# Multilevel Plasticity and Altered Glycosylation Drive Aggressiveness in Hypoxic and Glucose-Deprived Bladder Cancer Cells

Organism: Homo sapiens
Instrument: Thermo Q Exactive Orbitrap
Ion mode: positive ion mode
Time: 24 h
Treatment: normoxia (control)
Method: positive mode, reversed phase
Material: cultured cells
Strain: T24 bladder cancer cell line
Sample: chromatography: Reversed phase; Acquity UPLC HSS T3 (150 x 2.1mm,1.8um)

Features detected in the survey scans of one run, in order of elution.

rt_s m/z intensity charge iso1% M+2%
998 132.9646 6.1e4 - - -
1000 160.9722 9.1e4 - - -
1000 139.0204 8.0e4 - - -
1000 396.0862 4.4e4 - - -
1001 130.9819 8.1e4 - - -
1001 113.9764 8.0e4 - - -
1002 92.5228 6.9e4 - - -
1002 219.1126 5.5e4 - - -
1002 124.0761 4.8e4 - - -
1004 136.0301 1.3e5 - - -
1004 127.0214 5.5e4 - - -
1005 297.9253 6.0e4 - - -
1005 184.0054 5.6e4 - - -
1005 149.0294 5.3e4 - - -
1006 113.9971 1.3e5 - - -
1006 158.0123 6.3e4 - - -
1006 232.0136 6.0e4 - - -
1006 204.0080 5.6e4 - - -
1006 149.0445 5.5e4 - - -
1008 190.9874 5.6e4 - - -
1009 90.0089 1.4e5 - - -
1009 195.9488 7.9e4 - - -
1009 120.0280 6.8e4 - - -
1009 142.0348 6.6e4 - - -
1010 136.0636 1.7e5 - - -
1012 219.0313 8.8e4 - - -
1012 512.4750 7.3e4 - - -
1012 112.0953 6.2e4 - - -
1012 179.1429 5.9e4 - - -
1013 136.0298 1.3e5 - - -
1013 130.9272 9.6e4 - - -
1013 130.0433 5.2e4 - - -
1013 139.0941 4.9e4 - - -
1014 113.9706 1.3e5 - - -
1014 158.0390 5.3e4 - - -
1015 141.9540 8.2e4 - - -
1015 130.9623 7.9e4 - - -
1015 119.0495 6.0e4 - - -
1015 249.9699 5.3e4 - - -
1017 90.0088 1.2e5 - - -
1017 265.9806 6.1e4 - - -
1017 119.0398 5.5e4 - - -
1018 139.0197 6.6e4 - - -
1018 195.9933 5.5e4 - - -
1019 150.0913 7.0e4 - - -
1019 84.0120 6.6e4 - - -
1019 164.1150 5.8e4 - - -
1019 120.0297 5.8e4 - - -
1019 100.0842 5.2e4 - - -
1021 99.0141 2.7e5 - - -
1021 136.0047 9.7e4 - - -
1021 115.5388 8.5e4 - - -
1021 132.0807 5.6e4 - - -
1021 143.1431 5.0e4 - - -
1022 141.9527 8.9e4 - - -
1022 175.1115 5.8e4 - - -
1023 109.0225 7.4e4 - - -
1023 164.0787 6.7e4 - - -
1023 281.1648 6.2e4 - - -
1025 258.8965 6.6e4 - - -
1026 124.0760 6.0e4 - - -
1026 126.9722 5.3e4 - - -
1027 139.0196 7.4e4 - - -
1027 104.0427 6.4e4 - - -
1027 290.9119 5.8e4 - - -
1027 186.0084 5.1e4 - - -
1027 132.9755 5.0e4 - - -
1028 90.0088 1.3e5 - - -
1030 132.9027 5.9e4 - - -
1030 120.0279 5.8e4 - - -
1030 97.1017 5.5e4 - - -
1031 157.0110 6.5e4 - - -
1031 117.1025 6.4e4 - - -
1031 155.1430 6.1e4 - - -
1031 124.0245 6.0e4 - - -
1031 134.0895 5.9e4 - - -
1031 199.0127 5.8e4 - - -
1031 151.9496 4.9e4 - - -
1031 106.9924 4.8e4 - - -
1031 239.9664 4.5e4 - - -
1032 136.0161 1.8e5 - - -
1032 113.9601 1.7e5 - - -
1032 195.9488 6.6e4 - - -
1032 139.0941 6.4e4 - - -
1032 232.0136 5.8e4 - - -
1032 136.0835 5.3e4 - - -
1034 83.0394 7.3e4 - - -
1034 231.0549 5.6e4 - - -
1034 189.1103 5.3e4 - - -
1034 179.0719 5.1e4 - - -
1034 247.9035 4.5e4 - - -
1036 90.0090 1.4e5 - - -
1036 184.0031 6.4e4 - - -
1036 237.1161 6.3e4 - - -
1036 132.9705 5.2e4 - - -
1038 160.9719 7.9e4 - - -
1038 109.0221 6.5e4 - - -
1038 164.1069 6.0e4 - - -
1038 127.0214 5.4e4 - - -
1038 218.0236 5.1e4 - - -
1039 99.0141 2.8e5 - - -
1039 195.1378 6.2e4 - - -
1039 79.0549 4.5e4 - - -
1040 113.9768 7.4e4 - - -
1040 172.1694 6.5e4 - - -
1040 123.0553 5.7e4 - - -
1040 83.0610 5.6e4 - - -
1040 145.9898 5.4e4 - - -
1040 135.1015 5.1e4 - - -
1043 120.0282 5.9e4 - - -
1043 183.0807 5.4e4 - - -
1043 155.1429 5.2e4 - - -
1044 290.9122 5.0e4 - - -
1047 172.9929 6.2e4 - - -
1048 167.9819 7.1e4 - - -
1048 151.0965 5.3e4 - - -
1049 130.1589 5.5e4 - - -
1051 119.0495 7.0e4 - - -
1051 196.0686 5.5e4 - - -
1051 379.0834 5.0e4 - - -
1052 136.0384 9.4e4 - - -
1052 130.9714 7.8e4 - - -
1052 113.9767 6.9e4 - - -
1052 120.0282 6.0e4 - - -
1052 124.0760 5.0e4 - - -
1053 141.9644 1.3e5 - - -
1053 160.9714 8.2e4 - - -
1055 99.0142 2.8e5 - - -
1055 135.9799 1.8e5 - - -
1055 113.9320 1.5e5 - - -
1055 122.0280 7.3e4 - - -
1055 112.0954 6.0e4 - - -
1055 126.9722 5.9e4 - - -
1055 247.9037 4.7e4 - - -
1057 120.0194 6.3e4 - - -
1057 84.0120 5.3e4 - - -
1057 249.9700 5.2e4 - - -
1060 135.1015 5.6e4 - - -
1060 143.1431 4.9e4 - - -
1061 135.9803 1.5e5 - - -
1061 113.9324 1.4e5 - - -
1061 205.1586 5.8e4 - - -
1061 115.9794 5.2e4 - - -
1062 235.2054 5.2e4 - - -
1064 242.0344 6.4e4 - - -
1064 100.9322 4.9e4 - - -
1065 183.1379 6.2e4 - - -
1065 141.9825 5.7e4 - - -
1066 141.9538 7.5e4 - - -
1066 237.1159 7.1e4 - - -
1068 195.1378 5.6e4 - - -
1069 98.5157 7.3e4 - - -
1069 214.0895 6.1e4 - - -
1069 149.1171 5.3e4 - - -
1070 113.9605 1.2e5 - - -
1070 120.0282 5.9e4 - - -
1070 290.9121 5.4e4 - - -
1070 207.9852 5.0e4 - - -
